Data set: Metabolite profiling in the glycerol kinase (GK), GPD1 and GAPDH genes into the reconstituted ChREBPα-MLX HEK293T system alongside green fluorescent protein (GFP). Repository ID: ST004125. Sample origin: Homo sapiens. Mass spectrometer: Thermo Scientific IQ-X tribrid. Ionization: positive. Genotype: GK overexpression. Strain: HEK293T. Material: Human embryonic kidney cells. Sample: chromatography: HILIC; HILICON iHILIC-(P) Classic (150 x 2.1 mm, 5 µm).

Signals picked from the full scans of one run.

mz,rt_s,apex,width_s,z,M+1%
346.048,471,7.2e5,9,1,7
104.071,472,7.3e7,9,1,5
87.044,472,2.2e7,12,1,4
470.145,472,1.2e6,9,1,17
87.044,473,2.2e7,7,1,4
86.060,473,1.2e7,6,1,4
76.039,473,4.3e6,7,1,2
162.076,473,4.3e6,7,1,6
106.050,473,4.0e6,7,1,4
129.066,473,1.5e6,12,-,-
323.145,473,1.5e6,6,1,11
274.069,473,9.5e5,7,-,-
275.053,473,7.7e5,6,-,-
310.114,473,7.4e5,7,1,15
228.100,475,1.3e7,12,1,7
212.095,475,6.1e6,7,1,6
245.113,475,5.5e6,7,1,10
768.123,475,1.2e6,9,1,30
285.120,475,9.1e5,7,-,-
266.124,475,8.6e5,6,-,-
156.042,476,4.1e6,9,1,3
118.086,476,2.8e6,9,1,5
192.033,476,7.4e5,9,-,-
339.109,478,2.4e6,8,1,11
262.051,479,3.5e6,25,1,4
206.055,481,3.0e6,9,1,6
222.029,481,2.1e6,12,1,6
315.143,481,6.9e5,8,-,-
184.073,482,2.7e8,12,1,6
367.140,482,4.4e7,9,1,11
216.063,482,1.3e7,9,1,5
550.206,482,3.6e6,6,1,20
198.053,482,1.9e6,9,1,5
399.130,482,1.6e6,7,1,12
86.096,482,8.1e5,17,1,7
185.071,482,7.3e5,12,-,-
309.130,485,7.6e5,7,1,13
364.073,487,8.5e5,7,-,-
173.021,488,6.4e6,7,1,3
361.183,488,2.1e6,8,1,14
98.984,488,1.6e6,7,-,-
227.114,488,9.6e5,7,-,-
345.035,488,8.3e5,6,-,-
231.098,490,7.3e5,9,1,12
470.144,490,7.3e5,8,1,22
176.103,493,5.5e6,8,1,7
159.077,493,2.7e6,8,1,6
104.071,494,1.0e6,15,-,-
260.053,494,7.0e5,8,-,-
608.090,499,1.9e7,7,1,20
204.087,499,1.7e7,7,1,9
138.055,499,3.4e6,7,1,8
258.110,499,2.6e6,12,1,9
168.066,499,1.8e6,7,1,7
405.010,499,1.4e6,7,1,8
625.116,499,7.7e5,7,1,20
186.077,500,6.5e6,9,1,7
90.055,500,1.3e6,26,-,-
144.066,500,1.1e6,9,1,5
819.126,502,3.9e6,7,1,26
616.046,502,1.1e6,7,1,16
212.043,503,9.9e7,9,1,5
423.080,503,1.3e7,7,1,9
634.116,503,2.2e6,7,1,17
395.110,503,1.3e6,9,1,11
194.033,503,1.3e6,9,1,3
213.041,503,1.1e6,9,-,-
290.021,505,7.5e5,7,-,-
114.066,506,1.1e7,14,1,4
324.060,509,1.7e6,8,1,9
615.156,509,8.4e5,8,1,23
132.077,511,1.6e7,18,1,5
90.055,512,1.0e6,14,-,-
98.984,515,7.9e5,8,-,-
335.075,517,1.8e6,6,1,10
428.038,518,1.3e7,7,1,12
136.062,518,1.0e6,18,1,4
209.059,518,8.9e5,6,1,6
248.077,521,4.3e6,15,1,9
205.082,525,1.1e6,9,1,8
147.077,528,3.6e6,17,-,-
258.110,528,2.6e6,15,-,-
385.128,529,1.3e6,6,1,16
243.027,529,8.3e5,8,1,7
298.097,531,1.3e6,12,1,10
354.124,531,8.0e5,9,1,13
399.145,534,8.2e6,9,1,16
191.067,534,8.8e5,9,1,7
223.075,535,4.2e7,8,1,8
134.027,535,1.9e6,8,1,3
261.031,535,9.7e5,9,1,7
160.043,535,8.4e5,9,1,7
245.057,537,9.0e5,8,1,7
228.100,543,2.0e7,37,1,9
405.010,543,6.9e6,6,1,11
212.095,543,5.3e6,39,1,7
584.090,543,3.1e6,6,1,17
104.071,543,1.4e6,37,-,-
422.037,543,1.0e6,8,1,10
123.055,543,1.0e6,40,-,-
